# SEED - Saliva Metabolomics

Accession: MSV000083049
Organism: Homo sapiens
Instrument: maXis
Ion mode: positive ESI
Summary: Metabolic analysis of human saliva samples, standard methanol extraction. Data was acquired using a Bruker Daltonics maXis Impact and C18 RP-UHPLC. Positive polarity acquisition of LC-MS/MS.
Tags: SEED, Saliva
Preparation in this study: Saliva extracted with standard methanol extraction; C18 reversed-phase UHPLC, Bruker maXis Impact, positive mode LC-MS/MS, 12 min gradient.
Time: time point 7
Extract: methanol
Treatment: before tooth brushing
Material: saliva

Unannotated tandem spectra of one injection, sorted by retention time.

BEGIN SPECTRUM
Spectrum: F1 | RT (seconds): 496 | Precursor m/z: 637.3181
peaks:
147.1204 | 11,
239.0515 | 6,
337.0316 | 41,
338.0281 | 6,
393.0958 | 48,
394.0957 | 7,
469.1315 | 13,
470.1318 | 5,
525.1891 | 55,
526.1926 | 17,
581.2554 | 100,
582.2601 | 37,
583.2627 | 7,
637.3174 | 32
END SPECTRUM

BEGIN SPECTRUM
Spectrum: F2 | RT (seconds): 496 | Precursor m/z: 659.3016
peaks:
184.0779 | 5,
659.3007 | 100
END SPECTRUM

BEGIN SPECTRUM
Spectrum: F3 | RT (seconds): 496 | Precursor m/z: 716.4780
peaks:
89.0627 | 5,
133.0893 | 5,
144.0819 | 2,
166.0959 | 2,
177.1151 | 3,
184.0773 | 48,
185.0830 | 3,
265.2574 | 2,
282.2866 | 6,
325.2804 | 2,
327.2980 | 3,
339.2982 | 9,
340.3006 | 2,
716.4761 | 100
END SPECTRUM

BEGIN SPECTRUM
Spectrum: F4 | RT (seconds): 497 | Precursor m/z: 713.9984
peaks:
89.0614 | 14,
133.0889 | 31,
135.1194 | 4,
177.1172 | 16,
184.0777 | 100,
254.2594 | 4,
282.2861 | 14,
287.1524 | 5,
311.2650 | 5,
327.2963 | 6,
339.2951 | 23,
340.2979 | 6,
377.2198 | 6,
463.2571 | 4
END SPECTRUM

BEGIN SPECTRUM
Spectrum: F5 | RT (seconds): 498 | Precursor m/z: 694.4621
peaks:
89.0627 | 4,
133.0901 | 6,
144.0786 | 4,
166.0915 | 2,
175.1013 | 2,
177.1165 | 5,
184.0771 | 6,
289.1649 | 2,
311.3051 | 2,
322.2522 | 2,
333.1982 | 3,
375.2090 | 2,
691.5125 | 4,
694.4648 | 100
END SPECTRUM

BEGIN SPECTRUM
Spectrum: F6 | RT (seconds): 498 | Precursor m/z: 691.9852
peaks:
71.0862 | 21,
89.0621 | 59,
133.0885 | 84,
144.0826 | 23,
166.0930 | 47,
177.1172 | 44,
184.0765 | 100,
188.1091 | 16,
221.1427 | 20,
282.2845 | 20,
289.1708 | 24,
377.2243 | 19,
507.3158 | 15,
551.5167 | 15
END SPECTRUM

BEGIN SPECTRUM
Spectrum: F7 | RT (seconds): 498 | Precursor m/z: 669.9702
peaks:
85.1036 | 24,
87.0463 | 22,
89.0623 | 92,
102.0695 | 20,
133.0888 | 100,
144.0792 | 44,
166.0927 | 41,
177.1162 | 89,
221.1441 | 20,
232.1365 | 19,
264.2727 | 23,
289.1668 | 41,
333.1980 | 26,
375.2086 | 21
END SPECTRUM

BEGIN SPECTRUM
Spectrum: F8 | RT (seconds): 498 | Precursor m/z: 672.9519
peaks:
89.0618 | 4,
122.0675 | 2,
133.0895 | 7,
138.0587 | 2,
144.0805 | 6,
166.0946 | 4,
177.1160 | 6,
184.0752 | 3,
188.1084 | 4,
264.2724 | 2,
283.2668 | 2,
333.1985 | 2,
419.2378 | 2,
672.9506 | 100
END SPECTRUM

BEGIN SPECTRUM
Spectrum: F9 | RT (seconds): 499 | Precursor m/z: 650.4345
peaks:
89.0613 | 3,
117.0947 | 1,
133.0889 | 6,
144.0802 | 3,
166.0945 | 3,
177.1164 | 4,
188.1079 | 2,
210.1231 | 1,
221.1469 | 2,
289.1683 | 3,
333.1906 | 1,
647.4836 | 4,
648.4919 | 1,
650.4360 | 100
END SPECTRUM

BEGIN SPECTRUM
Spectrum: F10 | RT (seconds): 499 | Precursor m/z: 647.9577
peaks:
71.0868 | 11,
89.0617 | 55,
124.0843 | 11,
131.0749 | 11,
133.0891 | 100,
134.0917 | 15,
144.0805 | 32,
166.0957 | 28,
177.1150 | 67,
188.1060 | 27,
221.1430 | 13,
225.2658 | 11,
289.1667 | 27,
613.3529 | 19
END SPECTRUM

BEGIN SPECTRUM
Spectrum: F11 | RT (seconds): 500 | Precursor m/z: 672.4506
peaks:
89.0629 | 6,
133.0882 | 13,
138.0593 | 9,
144.0790 | 5,
166.0963 | 8,
177.1150 | 7,
184.0780 | 9,
188.1070 | 6,
264.2735 | 9,
535.5190 | 7,
536.5248 | 5,
575.5128 | 5,
628.9150 | 5,
672.4468 | 100
END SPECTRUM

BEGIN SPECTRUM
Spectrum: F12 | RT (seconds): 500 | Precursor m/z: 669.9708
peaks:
85.1031 | 36,
89.0627 | 77,
102.0726 | 25,
133.0900 | 100,
135.0877 | 26,
138.0585 | 86,
144.0798 | 28,
168.0677 | 36,
177.1159 | 69,
184.0776 | 30,
204.0874 | 29,
264.2767 | 52,
311.3009 | 57,
658.3885 | 27
END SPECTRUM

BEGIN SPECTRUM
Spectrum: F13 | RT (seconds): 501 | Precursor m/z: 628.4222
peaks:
89.0630 | 3,
133.0888 | 2,
144.0802 | 2,
166.0952 | 2,
177.1170 | 3,
188.1110 | 1,
210.1232 | 1,
221.1460 | 1,
289.1700 | 2,
301.2161 | 1,
333.1989 | 2,
355.3017 | 1,
375.2144 | 1,
628.4216 | 100
END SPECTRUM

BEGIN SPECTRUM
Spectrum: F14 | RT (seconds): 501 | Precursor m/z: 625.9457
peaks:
89.0619 | 7,
133.0890 | 12,
144.0799 | 6,
166.0933 | 4,
177.1160 | 9,
333.2014 | 4,
415.9892 | 5,
477.0050 | 5,
540.0205 | 10,
541.0224 | 11,
559.0383 | 4,
622.0436 | 23,
623.0468 | 100,
624.0529 | 21
END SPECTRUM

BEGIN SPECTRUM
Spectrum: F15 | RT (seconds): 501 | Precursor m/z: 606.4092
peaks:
89.0622 | 4,
133.0883 | 5,
144.0811 | 5,
166.0958 | 2,
177.1156 | 3,
184.0770 | 2,
188.1095 | 2,
221.1424 | 1,
289.1712 | 1,
333.1958 | 2,
569.3297 | 1,
603.4576 | 25,
604.4608 | 10,
606.4075 | 100
END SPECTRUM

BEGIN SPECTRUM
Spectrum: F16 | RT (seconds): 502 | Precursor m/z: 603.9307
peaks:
89.0617 | 33,
109.1049 | 16,
124.0843 | 9,
133.0883 | 100,
134.0927 | 11,
144.0815 | 26,
166.0932 | 41,
177.1169 | 32,
178.1182 | 8,
221.1444 | 14,
289.1680 | 22,
333.1979 | 16,
375.2076 | 10,
377.2225 | 12
END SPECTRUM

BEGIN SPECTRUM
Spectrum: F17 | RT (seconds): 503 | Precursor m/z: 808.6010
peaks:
86.0987 | 8,
146.9853 | 79,
164.9968 | 4,
184.0776 | 87,
465.2477 | 5,
603.5484 | 28,
604.5522 | 12,
625.5309 | 69,
626.5350 | 32,
627.5396 | 7,
749.5265 | 60,
750.5291 | 29,
751.5351 | 6,
808.6002 | 100
END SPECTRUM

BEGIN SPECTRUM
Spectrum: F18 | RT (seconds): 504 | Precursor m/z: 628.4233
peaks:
89.0614 | 3,
117.0961 | 1,
133.0896 | 5,
144.0826 | 4,
166.0940 | 2,
177.1174 | 2,
178.1219 | 1,
188.1056 | 2,
333.1953 | 3,
334.1946 | 1,
377.2304 | 2,
485.3617 | 1,
527.3958 | 1,
628.4218 | 100
END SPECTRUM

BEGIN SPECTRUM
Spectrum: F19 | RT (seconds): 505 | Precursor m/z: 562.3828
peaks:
89.0644 | 3,
133.0876 | 4,
144.0802 | 3,
166.0907 | 2,
177.1163 | 3,
221.1446 | 3,
289.1690 | 2,
559.1432 | 34,
559.4310 | 30,
559.5319 | 4,
560.1471 | 24,
560.4382 | 7,
560.5295 | 2,
562.3840 | 100
END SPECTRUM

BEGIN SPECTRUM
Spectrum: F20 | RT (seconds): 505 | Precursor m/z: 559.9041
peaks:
89.0619 | 28,
133.0874 | 100,
177.1188 | 93,
223.0700 | 60,
224.0721 | 46,
225.0717 | 27,
284.0558 | 34,
302.0675 | 30,
355.0722 | 26,
357.0754 | 52,
358.0806 | 63,
369.3588 | 38,
370.3596 | 26,
377.2298 | 29
END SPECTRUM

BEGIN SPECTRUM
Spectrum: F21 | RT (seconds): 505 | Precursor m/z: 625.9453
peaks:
221.1459 | 3,
479.0015 | 4,
540.0187 | 11,
541.0206 | 8,
622.0467 | 24,
623.0457 | 100,
624.0493 | 10
END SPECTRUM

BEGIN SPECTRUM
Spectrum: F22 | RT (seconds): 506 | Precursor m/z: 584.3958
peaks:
89.0628 | 3,
133.0904 | 4,
134.0924 | 1,
144.0787 | 3,
166.0926 | 3,
177.1154 | 4,
188.1071 | 1,
221.1436 | 1,
289.1671 | 1,
333.1982 | 2,
377.2199 | 2,
525.2930 | 1,
569.3264 | 1,
584.3961 | 100
END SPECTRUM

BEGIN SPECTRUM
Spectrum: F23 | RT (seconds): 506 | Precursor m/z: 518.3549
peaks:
89.0631 | 5,
97.1044 | 1,
133.0905 | 6,
140.0710 | 1,
144.0800 | 3,
177.1160 | 6,
184.0745 | 1,
221.1432 | 2,
375.2081 | 2,
481.2805 | 1,
515.4053 | 20,
516.3498 | 2,
516.4108 | 8,
518.3544 | 100
END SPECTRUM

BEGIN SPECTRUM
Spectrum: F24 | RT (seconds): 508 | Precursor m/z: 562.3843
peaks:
83.0877 | 1,
89.0631 | 6,
97.1056 | 1,
133.0901 | 6,
144.0818 | 3,
177.1158 | 5,
184.0750 | 1,
210.1189 | 2,
333.1998 | 2,
377.2211 | 1,
559.1478 | 3,
559.5265 | 3,
560.1475 | 3,
562.3826 | 100
END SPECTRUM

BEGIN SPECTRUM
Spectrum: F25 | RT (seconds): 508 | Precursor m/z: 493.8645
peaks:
85.1065 | 64,
89.0623 | 68,
133.0896 | 69,
140.0748 | 67,
184.9562 | 100
END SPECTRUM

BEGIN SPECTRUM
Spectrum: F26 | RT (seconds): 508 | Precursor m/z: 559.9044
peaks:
89.0629 | 34,
117.0947 | 23,
133.0898 | 100,
134.0960 | 24,
146.0964 | 22,
177.1159 | 41,
334.1773 | 25,
341.3165 | 22,
377.2259 | 35,
457.3280 | 21
END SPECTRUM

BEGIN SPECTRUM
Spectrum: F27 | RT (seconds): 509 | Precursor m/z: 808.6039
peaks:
86.0990 | 7,
146.9856 | 71,
184.0780 | 100,
185.0814 | 4,
465.2505 | 4,
603.5521 | 23,
604.5535 | 10,
625.5329 | 60,
626.5361 | 26,
627.5408 | 7,
749.5276 | 54,
750.5308 | 27,
751.5369 | 6,
808.6021 | 87
END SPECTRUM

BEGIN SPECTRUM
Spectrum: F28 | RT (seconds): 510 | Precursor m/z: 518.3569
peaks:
89.0623 | 9,
97.1043 | 2,
133.0895 | 5,
144.0814 | 6,
166.0952 | 3,
177.1183 | 3,
184.0774 | 2,
221.1420 | 2,
333.1997 | 2,
377.2220 | 2,
421.2591 | 2,
481.2717 | 3,
518.3556 | 100
END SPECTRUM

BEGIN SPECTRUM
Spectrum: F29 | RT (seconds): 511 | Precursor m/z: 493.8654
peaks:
85.1022 | 37,
89.0634 | 100,
133.0906 | 84,
144.0821 | 69,
177.1181 | 47,
293.1856 | 41,
333.1947 | 37,
377.2213 | 34
END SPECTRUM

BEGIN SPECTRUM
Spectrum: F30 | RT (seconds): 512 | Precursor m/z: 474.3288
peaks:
89.0620 | 9,
144.0790 | 7,
177.1157 | 5,
474.3293 | 100
END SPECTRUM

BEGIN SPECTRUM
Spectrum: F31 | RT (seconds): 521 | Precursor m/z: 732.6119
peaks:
184.0788 | 100,
185.0817 | 6,
308.3049 | 4,
339.2996 | 19,
340.3050 | 4,
591.5872 | 48,
592.5916 | 24,
593.5952 | 3
END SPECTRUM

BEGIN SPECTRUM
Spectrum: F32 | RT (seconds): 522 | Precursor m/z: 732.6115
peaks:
184.0791 | 100,
185.0834 | 5,
308.3053 | 6,
339.2995 | 21,
340.3040 | 8,
392.3036 | 4,
591.5880 | 57,
592.5911 | 26,
593.5967 | 6
END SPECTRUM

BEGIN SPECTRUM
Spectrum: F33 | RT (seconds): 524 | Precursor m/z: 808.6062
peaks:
146.9861 | 14,
184.0791 | 100,
185.0821 | 4,
603.5518 | 4,
625.5354 | 10,
626.5382 | 4,
749.5320 | 9,
750.5336 | 4,
808.6055 | 15
END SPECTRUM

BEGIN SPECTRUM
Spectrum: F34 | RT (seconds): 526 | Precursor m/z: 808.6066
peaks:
146.9863 | 12,
184.0791 | 100,
185.0819 | 4,
603.5515 | 4,
625.5351 | 10,
626.5373 | 4,
749.5303 | 8,
750.5359 | 3,
808.6075 | 14
END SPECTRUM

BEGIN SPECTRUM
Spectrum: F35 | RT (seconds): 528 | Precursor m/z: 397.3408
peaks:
159.1236 | 3,
184.0777 | 12,
379.3275 | 5,
397.3408 | 100
END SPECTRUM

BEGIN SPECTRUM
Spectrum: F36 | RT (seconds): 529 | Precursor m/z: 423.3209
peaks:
86.1006 | 21,
125.0034 | 14,
143.0050 | 12,
146.9863 | 15,
151.0219 | 9,
155.0031 | 8,
157.0217 | 8,
163.0176 | 9,
174.9986 | 9,
176.9956 | 8,
184.0777 | 39,
321.1542 | 15,
421.2493 | 13,
423.3206 | 100
END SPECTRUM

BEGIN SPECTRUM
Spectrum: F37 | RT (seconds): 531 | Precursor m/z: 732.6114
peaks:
85.1042 | 7,
184.0793 | 83,
185.0815 | 6,
253.2978 | 3,
265.2619 | 4,
308.3049 | 8,
339.3008 | 15,
340.3052 | 5,
591.5895 | 100,
592.5916 | 49,
593.5948 | 10
END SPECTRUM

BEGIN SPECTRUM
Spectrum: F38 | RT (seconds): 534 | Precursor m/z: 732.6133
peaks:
184.0794 | 32,
308.3051 | 4,
339.3006 | 5,
591.5893 | 40,
592.5927 | 19,
593.5955 | 4,
730.4992 | 100,
731.0007 | 84
END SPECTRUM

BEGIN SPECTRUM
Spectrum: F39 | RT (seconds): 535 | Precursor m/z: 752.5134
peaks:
164.0133 | 5,
184.0793 | 100,
185.0824 | 12,
337.2833 | 8,
711.5504 | 8,
749.6150 | 5,
752.5145 | 18
END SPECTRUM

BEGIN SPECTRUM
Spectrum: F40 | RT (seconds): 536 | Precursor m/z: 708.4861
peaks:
184.0793 | 100,
185.0828 | 6,
708.4851 | 36
END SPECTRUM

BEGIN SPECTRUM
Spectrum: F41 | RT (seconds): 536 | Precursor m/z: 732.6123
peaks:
71.0884 | 4,
85.1044 | 5,
113.1360 | 3,
155.1846 | 4,
184.0793 | 87,
185.0807 | 6,
308.3048 | 11,
339.3011 | 14,
340.3032 | 4,
591.5895 | 100,
592.5935 | 50,
593.5958 | 9,
730.4994 | 28,
730.9995 | 23
END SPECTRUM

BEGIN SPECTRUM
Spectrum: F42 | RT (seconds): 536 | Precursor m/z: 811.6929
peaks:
146.9867 | 12,
184.0794 | 100,
185.0826 | 5,
603.5517 | 3,
625.5380 | 7,
626.5403 | 4,
627.5501 | 3,
749.5338 | 7,
750.5369 | 4,
751.5470 | 3,
808.6084 | 11,
809.6127 | 6
END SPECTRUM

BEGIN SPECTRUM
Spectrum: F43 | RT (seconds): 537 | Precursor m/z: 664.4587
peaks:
89.0634 | 2,
133.0908 | 4,
144.0813 | 2,
166.0956 | 3,
177.1180 | 2,
184.0793 | 1,
188.1098 | 1,
210.1222 | 1,
221.1479 | 1,
333.2002 | 1,
377.2274 | 1,
421.2546 | 1,
523.4974 | 1,
664.4593 | 100
END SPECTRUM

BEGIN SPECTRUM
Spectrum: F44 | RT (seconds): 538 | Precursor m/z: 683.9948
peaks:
81.0736 | 31,
89.0629 | 100,
133.0909 | 100,
144.0835 | 47,
166.0955 | 93,
177.1178 | 81,
184.0777 | 30,
309.1991 | 29,
333.2020 | 39,
339.3061 | 25,
377.2296 | 43,
419.2444 | 26,
420.2460 | 24,
421.2514 | 23
END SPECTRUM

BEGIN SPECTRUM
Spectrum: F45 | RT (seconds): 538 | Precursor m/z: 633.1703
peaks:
133.0911 | 10,
177.1199 | 9,
223.0705 | 13,
283.0573 | 7,
285.0197 | 7,
287.0172 | 8,
299.0715 | 8,
301.0704 | 8,
355.0810 | 17,
356.0829 | 15,
357.0789 | 23,
358.0783 | 9,
359.0412 | 7,
633.1703 | 100
END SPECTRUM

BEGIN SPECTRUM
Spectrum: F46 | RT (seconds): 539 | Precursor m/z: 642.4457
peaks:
89.0633 | 2,
133.0906 | 3,
144.0820 | 2,
166.0950 | 1,
177.1180 | 2,
188.1096 | 1,
221.1470 | 1,
333.2012 | 1,
377.2270 | 1,
421.2553 | 1,
642.4451 | 100
END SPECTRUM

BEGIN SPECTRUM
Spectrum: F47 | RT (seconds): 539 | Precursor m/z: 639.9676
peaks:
85.1041 | 11,
89.0632 | 42,
97.1063 | 10,
133.0906 | 100,
144.0820 | 37,
166.0956 | 31,
177.1170 | 53,
188.1089 | 20,
221.1466 | 29,
333.1968 | 28,
377.2285 | 29,
421.2546 | 17,
613.3575 | 10,
637.4808 | 10
END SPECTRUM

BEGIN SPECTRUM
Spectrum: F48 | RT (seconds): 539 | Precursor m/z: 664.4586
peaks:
89.0637 | 4,
133.0908 | 5,
138.0603 | 4,
171.0215 | 3,
184.0802 | 15,
264.2812 | 4,
311.3043 | 4,
312.3094 | 2,
522.5081 | 5,
523.4932 | 20,
524.4986 | 8,
620.4357 | 4,
661.4449 | 2,
664.4601 | 100
END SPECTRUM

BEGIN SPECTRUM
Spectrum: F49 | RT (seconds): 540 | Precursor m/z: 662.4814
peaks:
89.0641 | 15,
95.0882 | 10,
144.0820 | 15,
184.0810 | 13,
188.1093 | 11,
211.2101 | 12,
264.2736 | 17,
311.3051 | 10,
523.4922 | 100,
524.4913 | 34,
525.4877 | 11,
620.4501 | 9,
620.9431 | 21,
659.5305 | 12
END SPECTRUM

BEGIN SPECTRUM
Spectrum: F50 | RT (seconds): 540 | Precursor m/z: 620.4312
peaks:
89.0628 | 2,
133.0902 | 3,
144.0816 | 1,
166.0951 | 1,
177.1180 | 2,
377.2261 | 1,
393.9848 | 1,
413.9888 | 1,
421.2614 | 1,
478.0055 | 2,
540.0241 | 5,
558.0353 | 2,
613.3585 | 1,
620.4305 | 100
END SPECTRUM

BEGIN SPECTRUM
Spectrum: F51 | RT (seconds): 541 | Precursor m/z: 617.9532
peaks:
89.0630 | 33,
133.0912 | 47,
138.0596 | 57,
144.0804 | 26,
177.1177 | 38,
221.1438 | 20,
264.2778 | 100,
265.2829 | 17,
377.2266 | 22,
413.9890 | 21,
421.2510 | 21,
478.0038 | 32,
540.0218 | 84,
558.0369 | 29
END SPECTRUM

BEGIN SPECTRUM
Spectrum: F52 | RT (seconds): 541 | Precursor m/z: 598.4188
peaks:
89.0624 | 2,
133.0906 | 3,
144.0824 | 2,
166.0962 | 1,
177.1181 | 2,
188.1100 | 1,
221.1460 | 1,
333.1994 | 1,
377.2244 | 1,
421.2517 | 1,
569.3401 | 1,
598.4171 | 100
END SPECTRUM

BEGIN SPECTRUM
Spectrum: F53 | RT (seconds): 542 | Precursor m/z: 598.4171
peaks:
89.0633 | 3,
133.0897 | 4,
144.0822 | 3,
166.0961 | 1,
177.1180 | 3,
188.1089 | 1,
333.1981 | 1,
375.2102 | 1,
377.2257 | 1,
421.2529 | 1,
598.4167 | 100
END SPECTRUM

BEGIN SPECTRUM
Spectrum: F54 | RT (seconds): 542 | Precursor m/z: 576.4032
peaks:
89.0628 | 2,
133.0902 | 3,
144.0819 | 2,
166.0955 | 1,
177.1176 | 2,
221.1459 | 1,
333.1983 | 1,
377.2273 | 1,
421.2534 | 1,
525.3037 | 1,
569.3323 | 1,
576.4029 | 100
END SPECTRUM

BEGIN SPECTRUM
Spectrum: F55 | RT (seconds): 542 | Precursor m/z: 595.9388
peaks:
89.0638 | 98,
133.0895 | 100,
144.0794 | 87,
166.0956 | 53,
177.1175 | 62,
178.1232 | 44,
181.0915 | 27,
221.1449 | 41,
310.3202 | 58,
333.1990 | 30,
377.2253 | 39,
463.2730 | 29,
569.3367 | 35,
593.4215 | 27
END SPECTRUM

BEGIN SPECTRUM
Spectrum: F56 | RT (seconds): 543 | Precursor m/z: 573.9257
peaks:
85.1043 | 15,
89.0626 | 79,
97.1054 | 11,
133.0905 | 100,
144.0818 | 52,
166.0956 | 27,
177.1181 | 56,
221.1464 | 17,
333.2011 | 23,
377.2269 | 34,
421.2528 | 21,
525.3077 | 14,
569.3304 | 23,
570.3358 | 14
END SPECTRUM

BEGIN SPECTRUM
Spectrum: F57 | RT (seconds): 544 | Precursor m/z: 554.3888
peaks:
89.0627 | 2,
133.0908 | 2,
144.0819 | 1,
166.0940 | 1,
177.1176 | 2,
188.1086 | 1,
221.1487 | 1,
333.1970 | 1,
377.2280 | 1,
525.3031 | 1,
550.6487 | 1,
551.6489 | 4,
552.6526 | 1,
554.3888 | 100
END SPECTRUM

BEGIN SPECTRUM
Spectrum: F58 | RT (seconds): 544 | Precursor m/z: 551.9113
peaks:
89.0632 | 73,
133.0906 | 100,
144.0812 | 30,
166.0958 | 29,
177.1177 | 64,
188.1105 | 22,
221.1466 | 34,
298.3581 | 13,
333.1989 | 23,
377.2252 | 26,
421.2551 | 28,
457.3291 | 11,
481.2821 | 12,
525.3019 | 13
END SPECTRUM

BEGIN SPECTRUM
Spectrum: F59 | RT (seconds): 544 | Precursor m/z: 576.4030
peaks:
89.0624 | 7,
133.0920 | 2,
177.1144 | 2,
184.0788 | 5,
197.0852 | 2,
257.2205 | 2,
377.2234 | 2,
421.2525 | 2,
543.3805 | 2,
573.4598 | 2,
576.4017 | 100
END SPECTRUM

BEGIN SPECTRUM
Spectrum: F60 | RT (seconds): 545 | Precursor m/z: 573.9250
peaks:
89.0635 | 51,
95.0890 | 54,
177.1198 | 100,
184.0732 | 76,
277.2264 | 54
END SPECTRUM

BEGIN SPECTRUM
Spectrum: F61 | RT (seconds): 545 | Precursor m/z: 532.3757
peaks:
89.0628 | 2,
133.0903 | 4,
144.0815 | 2,
166.0961 | 1,
177.1182 | 1,
221.1442 | 1,
333.1969 | 1,
377.2289 | 1,
421.2535 | 1,
457.3232 | 1,
481.2762 | 1,
525.3049 | 2,
526.3156 | 1,
532.3747 | 100
END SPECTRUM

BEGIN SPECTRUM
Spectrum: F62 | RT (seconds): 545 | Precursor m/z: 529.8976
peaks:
89.0637 | 53,
102.0697 | 11,
133.0899 | 100,
144.0812 | 62,
166.0945 | 25,
177.1180 | 48,
265.1685 | 14,
377.2269 | 26,
422.2613 | 13,
465.2811 | 11,
471.3424 | 11,
481.2784 | 13,
525.3050 | 33,
526.3100 | 11
END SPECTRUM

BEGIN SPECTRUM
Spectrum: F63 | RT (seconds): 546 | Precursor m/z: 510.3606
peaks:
85.1042 | 1,
89.0627 | 2,
133.0892 | 4,
144.0813 | 2,
166.0970 | 1,
177.1168 | 2,
221.1478 | 1,
256.2727 | 1,
283.2740 | 1,
333.1959 | 1,
377.2269 | 1,
421.2525 | 1,
481.2766 | 2,
510.3609 | 100
END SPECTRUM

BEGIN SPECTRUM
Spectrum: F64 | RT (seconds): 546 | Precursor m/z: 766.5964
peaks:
86.0996 | 4,
146.9868 | 34,
184.0795 | 100,
185.0812 | 7,
279.2762 | 11,
341.3156 | 6,
561.5406 | 8,
583.5231 | 6,
627.5535 | 13,
628.5571 | 5,
707.5201 | 50,
708.5241 | 21,
709.5292 | 7,
766.5952 | 39
END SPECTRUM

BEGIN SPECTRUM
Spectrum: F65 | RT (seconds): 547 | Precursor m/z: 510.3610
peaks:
85.1035 | 2,
89.0635 | 3,
111.1229 | 1,
133.0892 | 4,
144.0805 | 1,
177.1179 | 4,
256.2737 | 3,
283.2722 | 2,
289.1665 | 1,
333.2029 | 1,
377.2327 | 2,
481.2802 | 1,
499.3780 | 1,
510.3606 | 100
END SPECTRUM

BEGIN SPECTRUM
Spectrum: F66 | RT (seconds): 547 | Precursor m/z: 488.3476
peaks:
87.0479 | 1,
89.0630 | 2,
133.0900 | 2,
166.0963 | 1,
177.1183 | 2,
217.1137 | 1,
221.1482 | 1,
333.1962 | 1,
377.2227 | 1,
419.2424 | 1,
437.2481 | 1,
481.2830 | 2,
482.2816 | 1,
488.3467 | 100
END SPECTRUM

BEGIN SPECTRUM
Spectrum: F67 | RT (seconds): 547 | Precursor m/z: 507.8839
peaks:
85.1049 | 34,
133.0913 | 100,
177.1194 | 37,
282.2887 | 50,
506.3792 | 66
END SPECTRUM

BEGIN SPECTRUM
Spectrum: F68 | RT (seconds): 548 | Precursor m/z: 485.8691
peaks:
89.0641 | 25,
133.0906 | 100,
144.0839 | 32,
177.1186 | 43,
256.2697 | 18,
333.2031 | 18,
375.2129 | 21,
377.2289 | 22,
437.2470 | 17,
471.3439 | 19,
481.2776 | 29,
482.2764 | 16
END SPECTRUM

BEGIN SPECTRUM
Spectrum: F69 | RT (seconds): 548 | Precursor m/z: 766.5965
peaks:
86.0995 | 6,
146.9866 | 42,
184.0792 | 100,
185.0835 | 8,
279.2777 | 11,
341.3149 | 6,
561.5424 | 7,
583.5250 | 6,
627.5546 | 14,
628.5546 | 6,
707.5203 | 51,
708.5252 | 23,
709.5314 | 6,
766.5956 | 43
END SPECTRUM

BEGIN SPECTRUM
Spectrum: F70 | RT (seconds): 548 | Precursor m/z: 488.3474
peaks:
140.0713 | 5,
144.0842 | 3,
177.1160 | 3,
481.2780 | 4,
488.3470 | 100
END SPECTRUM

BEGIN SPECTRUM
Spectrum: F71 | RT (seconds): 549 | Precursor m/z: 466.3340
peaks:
125.0041 | 5,
184.0788 | 7,
212.2433 | 5,
466.3331 | 100
END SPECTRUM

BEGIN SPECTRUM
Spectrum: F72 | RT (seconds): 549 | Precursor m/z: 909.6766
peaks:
89.0631 | 1,
133.0918 | 1,
146.9844 | 1,
184.0794 | 4,
283.0248 | 1,
305.9902 | 5,
306.9914 | 1,
605.5747 | 1,
707.5172 | 2,
708.5226 | 1,
766.5959 | 2,
767.6025 | 2,
905.7373 | 1,
909.6765 | 100
END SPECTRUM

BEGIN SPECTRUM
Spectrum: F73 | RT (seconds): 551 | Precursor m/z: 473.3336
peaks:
249.0747 | 30,
250.0778 | 4,
305.1406 | 54,
306.1419 | 11,
361.2038 | 100,
362.2067 | 28,
363.2141 | 4,
417.2672 | 15,
418.2700 | 6,
473.3333 | 4
END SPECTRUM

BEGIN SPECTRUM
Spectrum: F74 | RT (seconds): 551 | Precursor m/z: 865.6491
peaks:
146.9860 | 3,
184.0790 | 14,
305.9907 | 35,
306.9899 | 4,
601.5405 | 3,
602.5394 | 4,
603.5540 | 3,
605.5676 | 15,
606.5732 | 5,
683.6088 | 2,
808.6042 | 2,
809.6140 | 2,
810.6172 | 3,
865.6491 | 100
END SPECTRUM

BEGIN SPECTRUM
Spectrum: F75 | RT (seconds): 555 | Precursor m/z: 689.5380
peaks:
95.0871 | 2,
109.1035 | 1,
121.1049 | 1,
135.1212 | 1,
184.0777 | 2,
237.2269 | 1,
239.2440 | 2,
280.2709 | 1,
282.2869 | 1,
311.2700 | 1,
549.5040 | 28,
550.5075 | 10,
551.5168 | 5,
689.5370 | 100
END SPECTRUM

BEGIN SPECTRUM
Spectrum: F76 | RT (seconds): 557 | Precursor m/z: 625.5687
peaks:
115.0899 | 51,
116.0739 | 9,
237.2282 | 8,
333.3012 | 9,
351.3100 | 34,
352.2961 | 17,
369.3214 | 28,
387.3306 | 8,
478.0016 | 8,
540.0204 | 15,
622.0463 | 100,
623.0497 | 36,
624.0512 | 8,
625.5704 | 28
END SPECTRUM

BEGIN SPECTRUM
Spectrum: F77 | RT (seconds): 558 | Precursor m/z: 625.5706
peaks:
115.0901 | 58,
116.0739 | 11,
237.2285 | 8,
333.2999 | 7,
351.3116 | 30,
352.2989 | 17,
369.3221 | 21,
370.3221 | 7,
393.9856 | 7,
478.0019 | 7,
540.0246 | 13,
622.0461 | 100,
623.0483 | 35,
625.5677 | 27
END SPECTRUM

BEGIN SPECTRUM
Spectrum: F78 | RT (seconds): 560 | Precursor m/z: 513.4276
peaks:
142.9424 | 23,
283.2707 | 2,
513.4274 | 100
END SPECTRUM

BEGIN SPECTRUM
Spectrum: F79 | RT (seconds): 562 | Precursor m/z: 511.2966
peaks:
142.9424 | 100,
256.2729 | 4,
283.2694 | 3,
509.3301 | 43
END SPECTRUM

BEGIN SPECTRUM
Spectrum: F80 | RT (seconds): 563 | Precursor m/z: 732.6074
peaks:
184.0787 | 100,
185.0815 | 8,
308.3021 | 5,
337.2811 | 4,
338.2863 | 5,
339.2979 | 6,
591.5886 | 39,
592.5911 | 22,
593.5920 | 4
END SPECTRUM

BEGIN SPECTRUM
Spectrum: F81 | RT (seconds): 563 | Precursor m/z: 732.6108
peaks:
184.0787 | 100,
185.0823 | 7,
337.2839 | 5,
338.2866 | 5,
339.2989 | 6,
591.5867 | 37,
592.5897 | 20,
593.5893 | 4
END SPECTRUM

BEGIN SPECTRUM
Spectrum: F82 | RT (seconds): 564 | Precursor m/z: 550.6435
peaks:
121.1039 | 1,
142.9427 | 17,
159.1221 | 1,
185.1415 | 1,
262.2598 | 2,
280.2719 | 11,
282.2882 | 3,
297.3020 | 2,
298.3531 | 4,
299.3112 | 1,
299.3540 | 1,
509.3337 | 3,
510.3282 | 1,
550.6446 | 100
END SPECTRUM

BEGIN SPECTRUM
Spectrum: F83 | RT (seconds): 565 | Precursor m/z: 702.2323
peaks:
184.0790 | 56,
223.0705 | 45,
225.0502 | 18,
267.0065 | 14,
281.0583 | 20,
285.0178 | 25,
299.0706 | 43,
341.0278 | 18,
355.0803 | 100,
356.0813 | 36,
357.0788 | 18,
359.0393 | 32,
371.1111 | 27,
429.1005 | 26
END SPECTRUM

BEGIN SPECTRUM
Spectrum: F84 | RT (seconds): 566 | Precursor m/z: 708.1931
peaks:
184.0786 | 100,
185.0817 | 7,
223.0698 | 5,
225.0674 | 4,
300.0747 | 5,
301.0722 | 3,
355.0812 | 4,
356.0836 | 9,
357.0789 | 11,
358.0786 | 6,
361.0389 | 5,
362.0355 | 4,
374.1100 | 4,
708.1891 | 78
END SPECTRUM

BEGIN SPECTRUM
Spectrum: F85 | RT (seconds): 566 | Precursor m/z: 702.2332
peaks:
184.0785 | 100,
223.0696 | 31,
225.0504 | 14,
281.0596 | 15,
285.0175 | 19,
299.0705 | 28,
341.0269 | 17,
355.0800 | 62,
356.0808 | 22,
357.0786 | 17,
359.0378 | 26,
360.0401 | 12,
371.1132 | 12,
429.0999 | 18
END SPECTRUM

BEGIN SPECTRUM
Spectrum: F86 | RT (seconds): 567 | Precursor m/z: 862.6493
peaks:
252.2764 | 7,
264.2763 | 100,
265.2795 | 20,
282.2873 | 14,
502.5129 | 12,
503.5159 | 6,
504.5254 | 3,
520.5228 | 67,
521.5265 | 26,
522.5298 | 5,
844.6364 | 14,
845.6405 | 8
END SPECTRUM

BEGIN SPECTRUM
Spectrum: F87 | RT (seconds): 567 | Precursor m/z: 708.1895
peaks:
184.0789 | 100,
185.0803 | 6,
706.5092 | 3,
708.1897 | 21
END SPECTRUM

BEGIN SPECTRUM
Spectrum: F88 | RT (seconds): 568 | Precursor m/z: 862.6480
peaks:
252.2761 | 8,
264.2762 | 100,
265.2798 | 20,
282.2876 | 15,
490.5128 | 3,
502.5121 | 10,
503.5170 | 4,
520.5233 | 50,
521.5262 | 21,
522.5306 | 4,
844.6371 | 10,
845.6409 | 5
END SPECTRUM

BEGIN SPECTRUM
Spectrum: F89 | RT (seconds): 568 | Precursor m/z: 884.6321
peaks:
184.0800 | 4,
283.0261 | 2,
305.9900 | 3,
325.0124 | 1,
365.1219 | 1,
605.5671 | 1,
627.5468 | 1,
707.5189 | 1,
742.5923 | 1,
766.5957 | 1,
881.5678 | 1,
882.5745 | 1,
884.6305 | 100
END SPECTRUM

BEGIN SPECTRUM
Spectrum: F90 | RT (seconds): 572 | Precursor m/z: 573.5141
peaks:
195.1048 | 2,
264.2758 | 6,
517.4806 | 2,
571.4846 | 4,
573.5126 | 100
END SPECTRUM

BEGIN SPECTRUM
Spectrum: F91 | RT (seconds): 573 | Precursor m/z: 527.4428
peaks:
252.2818 | 2,
254.2576 | 2,
270.2863 | 10,
282.2859 | 15,
283.2946 | 4,
300.2986 | 14,
525.2947 | 3,
525.4257 | 3,
527.4428 | 100
END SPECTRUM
